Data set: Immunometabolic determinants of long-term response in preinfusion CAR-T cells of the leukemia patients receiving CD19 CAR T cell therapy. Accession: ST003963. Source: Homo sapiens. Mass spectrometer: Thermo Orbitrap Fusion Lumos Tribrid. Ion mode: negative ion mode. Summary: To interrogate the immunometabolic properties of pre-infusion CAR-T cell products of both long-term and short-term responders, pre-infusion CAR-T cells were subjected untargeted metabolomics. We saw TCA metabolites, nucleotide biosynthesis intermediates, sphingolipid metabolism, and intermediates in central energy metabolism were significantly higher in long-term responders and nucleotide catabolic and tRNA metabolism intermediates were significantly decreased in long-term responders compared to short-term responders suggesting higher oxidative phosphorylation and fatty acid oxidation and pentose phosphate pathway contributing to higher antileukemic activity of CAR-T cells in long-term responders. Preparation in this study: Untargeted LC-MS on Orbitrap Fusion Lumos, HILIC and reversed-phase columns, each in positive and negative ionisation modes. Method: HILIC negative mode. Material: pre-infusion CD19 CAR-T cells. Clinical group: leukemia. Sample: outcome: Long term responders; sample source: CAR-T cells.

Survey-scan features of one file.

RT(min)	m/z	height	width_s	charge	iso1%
1.74	201.683	9.0e4	4	3	34
1.74	158.945	5.6e4	18	-	-
1.74	89.814	3.7e4	27	-	-
1.74	225.113	2.6e4	39	-	-
1.76	156.999	4.3e4	127	-	-
1.77	159.066	1.9e5	39	-	-
1.77	202.061	1.7e5	9	-	-
1.77	119.947	6.0e4	64	-	-
1.77	212.911	3.0e4	68	-	-
1.79	201.686	6.2e4	2	-	-
1.79	131.035	5.8e4	12	-	-
1.79	88.015	5.2e4	6	-	-
1.79	158.871	3.1e4	43	-	-
1.80	202.055	9.9e4	6	-	-
1.80	166.015	9.3e4	44	-	-
1.80	285.888	4.3e4	60	-	-
1.80	84.028	4.1e4	25	-	-
1.80	202.127	3.0e4	9	-	-
1.81	116.934	2.8e5	6	-	-
1.81	173.004	3.4e4	75	-	-
1.82	112.999	2.8e5	23	-	-
1.82	88.015	5.6e4	3	-	-
1.82	213.879	2.6e4	30	-	-
1.83	116.934	2.8e5	7	-	-
1.83	135.988	4.2e4	17	-	-
1.83	85.006	4.1e4	9	-	-
1.85	112.989	1.5e5	8	-	-
1.85	80.965	9.7e4	21	-	-
1.85	141.938	7.9e4	64	-	-
1.85	135.950	7.2e4	7	-	-
1.85	178.291	3.7e4	2	-	-
1.85	137.945	3.1e4	5	-	-
1.85	83.027	2.7e4	5	-	-
1.86	214.145	6.5e4	39	-	-
1.86	158.947	3.8e4	7	-	-
1.87	112.991	9.4e4	4	-	-
1.87	135.948	5.5e4	10	-	-
1.88	130.957	3.3e4	72	-	-
1.89	134.895	2.7e5	43	-	-
1.89	123.902	2.5e5	16	-	-
1.89	184.938	1.6e5	46	-	-
1.89	130.026	2.8e4	28	-	-
1.90	94.981	2.4e5	14	-	-
1.90	121.030	2.4e5	10	-	-
1.90	171.958	3.2e4	26	-	-
1.91	116.934	2.8e5	6	-	-
1.91	112.990	1.4e5	10	-	-
1.91	114.949	9.9e4	109	-	-
1.91	160.936	2.7e5	73	-	-
1.91	111.937	1.1e5	53	-	-
1.91	202.047	6.1e4	11	-	-
1.91	88.015	5.7e4	5	-	-
1.91	275.036	3.8e4	67	-	-
1.92	138.941	8.8e4	66	-	-
1.92	201.352	5.6e4	15	-	-
1.92	125.929	5.3e4	110	-	-
1.92	202.809	4.9e4	17	-	-
1.93	164.021	1.1e5	32	-	-
1.96	161.936	3.9e4	34	-	-
1.96	164.951	3.3e4	64	-	-
1.99	195.050	7.6e4	30	-	-
1.99	88.015	5.3e4	6	-	-
1.99	238.913	5.0e4	52	-	-
1.99	193.880	3.1e4	34	-	-
2.00	288.013	1.1e5	178	-	-
2.00	136.942	6.7e4	44	-	-
2.00	186.933	6.3e4	59	-	-
2.00	235.870	3.5e4	54	-	-
2.00	316.890	2.6e4	57	-	-
2.00	162.956	7.8e4	54	-	-
2.00	103.957	4.9e4	103	-	-
2.00	291.001	2.9e4	7	-	-
2.00	195.876	2.6e4	20	-	-
2.01	109.942	2.8e5	75	-	-
2.01	257.175	2.5e4	44	-	-
2.03	112.999	2.8e5	11	-	-
2.04	116.010	8.7e4	46	-	-
2.04	287.976	7.6e4	168	-	-
2.04	131.035	5.5e4	6	-	-
2.04	248.581	2.7e4	5	-	-
2.04	268.942	2.5e4	41	-	-
2.05	263.950	1.6e5	85	-	-
2.05	72.000	2.8e4	154	-	-
2.06	158.947	4.0e4	8	-	-
2.06	475.965	3.2e4	8	-	-
2.06	150.056	2.5e4	45	-	-
2.07	245.984	8.7e4	205	-	-
2.07	143.036	4.2e4	5	-	-
2.08	88.015	5.1e4	3	-	-
2.08	290.997	4.6e4	157	-	-
2.08	182.009	2.7e4	159	-	-
2.08	123.902	2.5e5	3	-	-
2.08	159.943	6.8e4	74	-	-
2.10	88.015	4.6e4	12	-	-
2.10	159.103	3.7e4	57	-	-
2.12	292.891	9.2e4	58	-	-
2.12	201.686	7.6e4	7	-	-
2.12	257.947	5.1e4	107	-	-
2.12	178.293	4.1e4	5	-	-
2.12	89.814	3.0e4	7	-	-
